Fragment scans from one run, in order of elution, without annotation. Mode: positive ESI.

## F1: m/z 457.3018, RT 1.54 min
Vs (>70%): [168.0811]
S (30-70%): [136.0513 / 185.1088 / 321.2078 / 354.2116]
M (10-30%): [114.0272 / 120.0748 / 146.0571 / 153.0795 / 169.0842 / 184.0771 / 198.0942 / 322.2097 / 368.2268 / 370.2078 / 390.1892 / 424.2158]
W (<10%): [356.2096]

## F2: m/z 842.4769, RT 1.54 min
Vs (>70%): [357.1724]
S (30-70%): [405.1416 / 438.3273]
M (10-30%): [272.1162 / 311.2227 / 358.1760 / 406.1449 / 484.2767 / 808.2336 / 809.2374 / 810.2339]
W (<10%): [156.0788 / 199.1257 / 244.1179 / 383.2834 / 439.3312 / 485.2808 / 532.2465]

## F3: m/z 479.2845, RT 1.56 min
Vs (>70%): [479.2846]
M (10-30%): [166.0626 / 238.0893 / 343.1903]
W (<10%): [111.0139 / 164.0462 / 167.0650 / 182.0594 / 239.0946 / 344.1934 / 388.1726 / 388.2378 / 390.1703 / 391.1727 / 424.2169 / 426.2188 / 442.2324 / 477.2685]

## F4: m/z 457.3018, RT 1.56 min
Vs (>70%): [168.0806]
S (30-70%): [136.0514 / 185.1091 / 321.2070]
M (10-30%): [120.0752 / 153.0793 / 169.0836 / 184.0771 / 322.2100 / 354.2117 / 356.2089 / 370.2068 / 424.2160]
W (<10%): [114.0279 / 186.0932 / 368.2273 / 372.2051 / 390.1880]

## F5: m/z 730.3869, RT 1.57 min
Vs (>70%): [322.1184]
S (30-70%): [156.0431 / 449.2244 / 576.3268]
M (10-30%): [189.0716 / 288.1479 / 289.1546 / 323.1213 / 450.2271 / 577.3284]
W (<10%): [99.0148 / 121.0387 / 156.0795 / 164.0858 / 190.0683 / 204.0855 / 224.1492 / 424.2150]

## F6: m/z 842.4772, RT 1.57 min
Vs (>70%): [357.1728]
S (30-70%): [405.1414 / 438.3280 / 808.2352]
M (10-30%): [272.1162 / 311.2222 / 358.1761 / 484.2768 / 809.2354 / 810.2324]
W (<10%): [116.0434 / 156.0803 / 244.1194 / 383.2862 / 406.1465 / 439.3306 / 485.2786 / 532.2466]

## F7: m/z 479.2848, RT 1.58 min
Vs (>70%): [479.2843]
M (10-30%): [166.0622 / 238.0898 / 343.1898]
W (<10%): [100.0823 / 111.0151 / 120.0760 / 164.0477 / 182.0600 / 239.0931 / 341.1721 / 344.1944 / 388.2398 / 390.1704 / 424.2145 / 442.2292 / 462.3112 / 477.2700]

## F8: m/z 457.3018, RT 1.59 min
Vs (>70%): [168.0810]
S (30-70%): [136.0509 / 185.1093 / 321.2072 / 354.2113]
M (10-30%): [114.0275 / 120.0756 / 146.0579 / 153.0797 / 184.0773 / 322.2100 / 368.2288 / 370.2072 / 384.2224 / 424.2162]
W (<10%): [169.0844 / 186.1105 / 356.2104]

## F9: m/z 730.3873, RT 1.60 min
Vs (>70%): [322.1189 / 449.2240]
S (30-70%): [156.0435 / 576.3278]
M (10-30%): [189.0713 / 288.1472 / 289.1539 / 323.1210 / 424.2183 / 450.2269 / 577.3293]
W (<10%): [121.0380 / 156.0802 / 164.0854 / 190.0681 / 203.0869 / 426.2212 / 693.1597]

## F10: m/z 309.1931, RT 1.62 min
Vs (>70%): [268.2145]
S (30-70%): [235.1157 / 250.2034]
M (10-30%): [81.0377 / 93.0400 / 95.0558 / 105.0415 / 107.0571 / 109.0724 / 135.0914 / 147.0940 / 182.1336 / 233.1767 / 239.0780 / 251.2067 / 275.1058 / 293.2014 / 307.1478]

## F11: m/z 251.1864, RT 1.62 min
Vs (>70%): [95.0561]
S (30-70%): [79.0219 / 81.0379 / 93.0388 / 97.0351 / 107.0569]
M (10-30%): [67.0202 / 91.0247 / 105.0407 / 109.0740 / 113.0689 / 119.0607 / 121.0751 / 131.0597 / 133.0774 / 135.0927 / 147.0925 / 149.0740]

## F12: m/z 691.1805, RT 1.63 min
Vs (>70%): [198.0401 / 211.0365 / 215.0681]
S (30-70%): [239.0335]
M (10-30%): [193.0251 / 199.0419 / 200.0199 / 216.0710 / 435.1103 / 453.1247 / 691.1807]
W (<10%): [86.0653 / 180.0279 / 182.0073 / 212.0394 / 449.1021 / 455.1292 / 477.0980]

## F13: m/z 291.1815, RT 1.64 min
Vs (>70%): [291.1817]
M (10-30%): [164.0867]
W (<10%): [67.0208 / 80.0247 / 81.0378 / 85.0348 / 93.0398 / 95.0556 / 99.0126 / 107.0590 / 121.0755 / 145.0786 / 147.0941 / 183.1020 / 193.0985 / 215.0656 / 245.0926 / 275.1065]

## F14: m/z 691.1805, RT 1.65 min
Vs (>70%): [198.0401 / 211.0365 / 215.0681]
S (30-70%): [239.0336]
M (10-30%): [86.0652 / 193.0249 / 199.0422 / 200.0198 / 216.0708 / 435.1107 / 453.1249 / 691.1799]
W (<10%): [180.0283 / 182.0075 / 212.0392 / 449.1020 / 455.1291 / 477.0986]

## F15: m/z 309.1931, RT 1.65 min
Vs (>70%): [268.2140]
S (30-70%): [235.1149 / 250.2027]
M (10-30%): [81.0382 / 95.0553 / 107.0564 / 168.1173 / 269.2170 / 307.1489]
W (<10%): [93.0396 / 109.0729 / 121.0747 / 135.0917 / 222.2012 / 233.1742 / 236.1183 / 251.2037 / 293.2019]

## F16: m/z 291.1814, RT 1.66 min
Vs (>70%): [291.1805]
M (10-30%): [99.0154 / 164.0861]
W (<10%): [81.0376 / 93.0384 / 95.0553 / 105.0419 / 109.0720 / 119.0588 / 123.0906 / 124.0627 / 143.0615 / 157.0809 / 159.0979 / 165.0913 / 173.1111 / 217.0607 / 275.1076]

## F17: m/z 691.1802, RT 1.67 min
Vs (>70%): [198.0400 / 211.0364 / 215.0679]
S (30-70%): [239.0335]
M (10-30%): [86.0652 / 193.0246 / 199.0423 / 200.0198 / 216.0705 / 435.1106 / 453.1253 / 691.1796]
W (<10%): [121.0749 / 180.0282 / 182.0074 / 212.0389 / 449.1019 / 455.1289]

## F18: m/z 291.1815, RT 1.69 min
Vs (>70%): [291.1809]
M (10-30%): [99.0145 / 164.0853]
W (<10%): [81.0379 / 91.0238 / 95.0192 / 95.0553 / 117.0460 / 119.0592 / 121.0387 / 131.0596 / 161.0269 / 161.0760 / 165.0880 / 183.0511 / 205.0573 / 229.1241 / 246.0867]

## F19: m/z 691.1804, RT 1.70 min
Vs (>70%): [198.0402 / 211.0364 / 215.0680]
S (30-70%): [239.0337]
M (10-30%): [86.0653 / 193.0247 / 199.0420 / 200.0198 / 435.1111 / 453.1254 / 691.1797]
W (<10%): [180.0278 / 182.0074 / 212.0390 / 216.0714 / 449.1006 / 455.1297 / 477.0971]

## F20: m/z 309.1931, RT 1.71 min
Vs (>70%): [268.2132]
S (30-70%): [235.1157 / 250.2025]
M (10-30%): [95.0568 / 168.1172 / 251.2045 / 269.2179 / 307.1457]
W (<10%): [81.0369 / 91.0239 / 93.0386 / 107.0567 / 109.0739 / 121.0738 / 135.0926 / 233.1760 / 236.1195 / 293.2009]

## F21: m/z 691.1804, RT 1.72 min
Vs (>70%): [198.0401 / 211.0364 / 215.0677]
S (30-70%): [239.0334]
M (10-30%): [86.0652 / 193.0249 / 199.0421 / 200.0196 / 216.0704 / 435.1103 / 453.1240 / 691.1799]
W (<10%): [180.0271 / 182.0070 / 212.0390 / 449.1011 / 455.1285 / 477.0969]

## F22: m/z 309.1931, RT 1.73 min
Vs (>70%): [268.2147]
S (30-70%): [235.1150 / 250.2020]
M (10-30%): [95.0557 / 233.1730 / 251.2044 / 269.2173 / 307.1474]
W (<10%): [79.0216 / 81.0378 / 107.0573 / 109.0723 / 121.0745 / 135.0915 / 149.0717 / 168.1178 / 236.1170 / 293.2039]

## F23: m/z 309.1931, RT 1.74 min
Vs (>70%): [268.2134]
S (30-70%): [235.1145 / 250.2017]
M (10-30%): [93.0400 / 95.0549 / 269.2173 / 307.1478]
W (<10%): [79.0217 / 81.0377 / 91.0242 / 107.0569 / 109.0727 / 133.0772 / 135.0925 / 149.0712 / 168.1176 / 233.1741 / 251.2058]

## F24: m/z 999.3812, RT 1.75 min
Vs (>70%): [713.1619 / 715.1597]
S (30-70%): [677.1851 / 714.1655]
M (10-30%): [678.1886 / 679.1836 / 716.1622 / 717.1581]
W (<10%): [680.1860 / 718.1586]

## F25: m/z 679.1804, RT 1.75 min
Vs (>70%): [201.0513]
S (30-70%): [121.0747 / 164.0854 / 184.0231 / 290.1268 / 357.0961 / 383.0773 / 393.0733 / 401.0882 / 585.1596 / 621.1359 / 623.1332]
M (10-30%): [99.0148 / 157.0555 / 385.0901 / 395.0699 / 587.1564 / 679.1768]

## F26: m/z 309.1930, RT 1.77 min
Vs (>70%): [268.2138]
S (30-70%): [235.1155 / 250.2028]
M (10-30%): [81.0376 / 93.0396 / 95.0564 / 135.0923 / 207.0806 / 233.1743 / 269.2166 / 307.1463]
W (<10%): [109.0723 / 121.0745 / 149.0725 / 168.1176 / 236.1177 / 251.2072 / 293.1988]

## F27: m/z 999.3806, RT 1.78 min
Vs (>70%): [713.1622 / 715.1600]
S (30-70%): [677.1855 / 714.1646]
M (10-30%): [678.1882 / 679.1842 / 716.1627 / 717.1606]
W (<10%): [680.1874 / 718.1610]

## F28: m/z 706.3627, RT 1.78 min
Vs (>70%): [706.3628]
W (<10%): [215.0691 / 282.0773 / 291.1819 / 304.1358 / 310.0742 / 312.0723 / 312.1109 / 417.2253 / 427.2068 / 437.1790 / 550.2668 / 609.1411 / 665.1861 / 667.1825 / 668.1838 / 703.1581 / 704.1634]

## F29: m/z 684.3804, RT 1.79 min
Vs (>70%): [164.0856 / 290.1268]
S (30-70%): [99.0149]
M (10-30%): [165.0893 / 184.0223 / 201.0509 / 262.1308 / 291.1303 / 305.1760 / 403.2171 / 530.3203]
W (<10%): [100.0832 / 224.1479 / 395.0711 / 401.0888 / 531.3231 / 587.1561 / 623.1349]

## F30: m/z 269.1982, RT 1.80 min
Vs (>70%): [155.0843]
S (30-70%): [141.1031]
M (10-30%): [81.0380 / 93.0397 / 95.0558 / 97.0352 / 109.0738 / 121.0746 / 123.0904]
W (<10%): [67.0198 / 79.0217 / 107.0578 / 113.0323 / 113.0683 / 125.0698 / 135.0922 / 156.0878 / 223.1898]

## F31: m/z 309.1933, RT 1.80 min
Vs (>70%): [268.2135]
S (30-70%): [207.0813 / 235.1143 / 250.2028]
M (10-30%): [95.0558 / 109.0737 / 269.2184 / 307.1457]
W (<10%): [81.0382 / 91.0235 / 105.0412 / 107.0566 / 135.0917 / 168.1171 / 229.0587 / 233.1726 / 251.2048 / 293.2002]

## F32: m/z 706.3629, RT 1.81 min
Vs (>70%): [706.3627]
W (<10%): [282.0777 / 284.0749 / 291.1826 / 304.1344 / 310.0730 / 312.0720 / 312.1110 / 417.2240 / 437.1807 / 550.2660 / 609.1391 / 665.1845 / 666.1914 / 667.1827 / 668.1862 / 703.1602 / 704.1609]

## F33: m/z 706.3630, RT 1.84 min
Vs (>70%): [706.3622]
M (10-30%): [282.0774]
W (<10%): [284.0742 / 291.1814 / 310.0733 / 312.1111 / 417.2254 / 437.1790 / 439.1772 / 550.2657 / 565.1479 / 609.1397 / 665.1837 / 666.1866 / 667.1823 / 668.1858 / 703.1591 / 704.1644]

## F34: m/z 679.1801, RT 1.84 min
Vs (>70%): [184.0234 / 201.0516]
S (30-70%): [121.0747 / 157.0558 / 164.0860 / 290.1275 / 357.0958 / 383.0782 / 385.0896 / 393.0728 / 401.0883 / 585.1599 / 621.1372 / 623.1352]
M (10-30%): [395.0716 / 586.1626 / 587.1584 / 622.1392]

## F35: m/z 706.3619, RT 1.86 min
Vs (>70%): [706.3630]
M (10-30%): [282.0775 / 310.0743]
W (<10%): [284.0744 / 291.1813 / 312.0714 / 312.1101 / 437.1792 / 438.1847 / 439.1771 / 550.2636 / 607.1408 / 609.1447 / 665.1869 / 667.1824 / 668.1859 / 703.1596 / 704.1667]

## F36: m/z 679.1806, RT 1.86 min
Vs (>70%): [201.0505]
S (30-70%): [121.0748 / 164.0856 / 184.0233 / 290.1276 / 357.0955 / 383.0776 / 393.0746 / 401.0877 / 585.1591 / 621.1344 / 623.1340]
M (10-30%): [157.0553 / 213.0539 / 291.1814 / 385.0894 / 395.0701 / 587.1584]

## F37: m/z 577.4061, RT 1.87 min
Vs (>70%): [291.1815]
M (10-30%): [292.1850 / 343.1697]
W (<10%): [207.0813 / 307.1489 / 309.1930 / 313.1642 / 325.1589 / 575.3587]

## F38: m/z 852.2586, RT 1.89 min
Vs (>70%): [792.2365 / 852.2594]
S (30-70%): [313.1642]
M (10-30%): [756.2592 / 790.2222 / 793.2391 / 794.2369 / 850.2453]
W (<10%): [196.0237 / 214.0361 / 314.1720 / 357.1732 / 390.1293 / 757.2620 / 758.2614 / 791.2289 / 795.2379 / 850.4437]

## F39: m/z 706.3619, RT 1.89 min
Vs (>70%): [706.3623]
S (30-70%): [282.0765 / 310.0724]
M (10-30%): [284.0733 / 291.1833 / 437.1795]
W (<10%): [247.0685 / 283.0810 / 311.0754 / 312.0707 / 312.1118 / 325.1601 / 438.1832 / 439.1766 / 550.2655 / 551.2687 / 667.1836 / 704.1615]

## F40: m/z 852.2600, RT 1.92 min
Vs (>70%): [357.1726 / 852.2587]
S (30-70%): [313.1650 / 405.1417 / 452.3434 / 792.2365]
M (10-30%): [272.1151 / 358.1751 / 484.2757 / 756.2606 / 790.2231 / 793.2403 / 794.2375 / 850.2462 / 850.4435]
W (<10%): [325.2382 / 791.2266 / 795.2396]

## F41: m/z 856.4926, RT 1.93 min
Vs (>70%): [357.1731]
S (30-70%): [405.1416 / 452.3437]
M (10-30%): [272.1153 / 325.2386 / 358.1760 / 484.2774 / 532.2454 / 854.2578]
W (<10%): [156.0796 / 244.1187 / 406.1436 / 453.3466 / 485.2798 / 575.3608 / 793.2406 / 794.2363 / 853.2620]

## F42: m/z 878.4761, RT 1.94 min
Vs (>70%): [878.4745]
S (30-70%): [343.1706 / 775.4630]
M (10-30%): [307.1473 / 325.1588 / 344.1732 / 575.3599 / 776.4679]
W (<10%): [326.1609 / 479.2637 / 480.2682 / 576.3644 / 609.2740 / 621.3255 / 724.3371 / 777.4714 / 830.5053 / 832.4946]

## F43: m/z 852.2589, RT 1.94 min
Vs (>70%): [357.1729]
S (30-70%): [405.1413 / 452.3442 / 852.2609]
M (10-30%): [272.1147 / 325.2392 / 358.1759 / 484.2767 / 792.2376]
W (<10%): [243.1544 / 313.1660 / 485.2820 / 532.2441 / 756.2621 / 790.2192 / 793.2373 / 794.2381 / 850.2462]

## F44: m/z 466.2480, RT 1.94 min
Vs (>70%): [466.2490]
S (30-70%): [105.0415]
W (<10%): [100.0831 / 102.0629 / 103.0267 / 106.0440 / 117.0434 / 146.0956 / 234.1312 / 245.1033 / 327.1934 / 343.1783 / 350.1820 / 362.1805 / 382.2469 / 426.2362 / 428.2300 / 464.3015]

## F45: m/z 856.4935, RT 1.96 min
Vs (>70%): [357.1727]
S (30-70%): [405.1416 / 452.3440]
M (10-30%): [272.1151 / 325.2386 / 358.1760 / 453.3470 / 484.2775]
W (<10%): [116.0435 / 156.0793 / 213.1425 / 243.1558 / 244.1191 / 292.0891 / 406.1451 / 485.2806 / 532.2454 / 854.2563]

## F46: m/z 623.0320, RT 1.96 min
Vs (>70%): [540.0039 / 623.0317]
S (30-70%): [477.9853]
M (10-30%): [393.9644 / 413.9712 / 415.9675 / 455.9832 / 475.9903 / 558.0159]
W (<10%): [289.9315 / 329.9488 / 331.9454 / 351.9515 / 353.9464 / 457.9792 / 541.0060 / 559.0178]

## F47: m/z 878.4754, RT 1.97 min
Vs (>70%): [878.4752]
S (30-70%): [775.4647]
M (10-30%): [343.1700 / 776.4683]
W (<10%): [325.1591 / 335.2258 / 575.3591 / 609.2733 / 610.2785 / 621.3245 / 622.3288 / 724.3373 / 725.3395 / 777.4705 / 830.5081 / 831.5112 / 832.4954 / 833.4990]

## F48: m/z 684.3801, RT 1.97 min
Vs (>70%): [164.0855 / 290.1266]
M (10-30%): [99.0145 / 165.0888 / 291.1299 / 417.2321]
W (<10%): [262.1295 / 292.1318 / 418.2373]

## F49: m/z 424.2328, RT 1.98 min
Vs (>70%): [102.0623 / 388.2533]
S (30-70%): [114.1009 / 120.0749 / 356.2266 / 390.2518]
M (10-30%): [88.0433 / 100.0829 / 105.0398 / 114.0278 / 121.0378 / 343.1702 / 358.2227 / 370.2436 / 389.2584]
W (<10%): [121.0759 / 184.0778 / 357.2216]

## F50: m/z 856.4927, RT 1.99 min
Vs (>70%): [357.1730]
S (30-70%): [405.1415]
M (10-30%): [272.1151 / 325.2388 / 358.1764 / 452.3440 / 484.2773]
W (<10%): [116.0433 / 156.0801 / 213.1432 / 243.1560 / 244.1185 / 292.0894 / 359.1772 / 406.1450 / 453.3483 / 485.2802 / 532.2448]

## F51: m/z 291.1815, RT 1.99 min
Vs (>70%): [164.0860]
S (30-70%): [99.0146]
M (10-30%): [165.0877 / 291.1796]
W (<10%): [81.0388 / 100.0194 / 105.0422 / 117.0298 / 121.0375 / 121.0721 / 123.0547 / 123.0928 / 133.0646 / 135.0918 / 149.0609]

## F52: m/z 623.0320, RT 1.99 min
Vs (>70%): [540.0040 / 623.0319]
S (30-70%): [477.9857]
M (10-30%): [393.9641 / 413.9709 / 415.9676 / 455.9828 / 475.9905 / 558.0145]
W (<10%): [289.9316 / 291.9259 / 331.9445 / 351.9515 / 395.9608 / 457.9806 / 478.9814 / 541.0076 / 559.0190]

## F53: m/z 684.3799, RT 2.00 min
Vs (>70%): [164.0856 / 290.1268]
M (10-30%): [99.0148 / 165.0890 / 262.1302 / 291.1304 / 417.2328]
W (<10%): [292.1336 / 418.2358]

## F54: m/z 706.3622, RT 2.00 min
Vs (>70%): [706.3626]
W (<10%): [211.0364 / 282.0774 / 283.0814 / 284.0728 / 310.0731 / 312.0735 / 312.1108 / 313.1152 / 417.2231 / 418.2252 / 437.1787 / 438.1826 / 524.3077 / 525.3133 / 542.2464 / 550.2672 / 608.3281]

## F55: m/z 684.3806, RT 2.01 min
Vs (>70%): [164.0856 / 290.1269]
M (10-30%): [99.0147 / 165.0890 / 291.1302 / 417.2328]
W (<10%): [262.1308 / 418.2357]

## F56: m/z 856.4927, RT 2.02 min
Vs (>70%): [357.1727]
S (30-70%): [405.1412]
M (10-30%): [272.1153 / 325.2389 / 358.1766 / 452.3443 / 484.2776]
W (<10%): [116.0436 / 156.0797 / 213.1428 / 243.1558 / 244.1188 / 292.0877 / 359.1782 / 406.1454 / 453.3472 / 485.2821 / 532.2454]

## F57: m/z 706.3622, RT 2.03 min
Vs (>70%): [706.3624]
W (<10%): [211.0377 / 282.0772 / 284.0749 / 310.0753 / 312.1112 / 313.1123 / 417.2241 / 418.2291 / 419.2234 / 437.1796 / 524.3061 / 525.3107 / 542.2391 / 550.2681 / 608.3281]

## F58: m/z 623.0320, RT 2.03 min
Vs (>70%): [540.0042 / 623.0320]
S (30-70%): [477.9849]
M (10-30%): [393.9644 / 413.9713 / 415.9675 / 455.9833 / 475.9893 / 558.0154]
W (<10%): [289.9321 / 331.9447 / 351.9515 / 457.9783 / 541.0077]

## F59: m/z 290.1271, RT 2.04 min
Vs (>70%): [164.0856]
S (30-70%): [99.0147]
M (10-30%): [165.0882]
W (<10%): [132.0577 / 133.0653 / 135.0567 / 149.0606]

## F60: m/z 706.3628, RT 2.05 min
Vs (>70%): [706.3621]
W (<10%): [211.0364 / 282.0765 / 283.0800 / 284.0724 / 291.1547 / 310.0726 / 312.0740 / 312.1095 / 313.1140 / 417.2244 / 418.2266 / 437.1803 / 439.1755 / 524.3088 / 525.3116 / 542.2381 / 608.3204]

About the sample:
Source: Moorena bouillonii
Acquired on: impact HD
Shrimp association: shrimp
Extract: dichloromethane-methanol (2:1)
Material: cyanobacterial biomass
Setting: Guam
Latitude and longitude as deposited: 13.32 N, 144.65 E
Dataset: Moorena bouillonii extracts
Keywords: Cyanobacterium, Moorena bouillonii
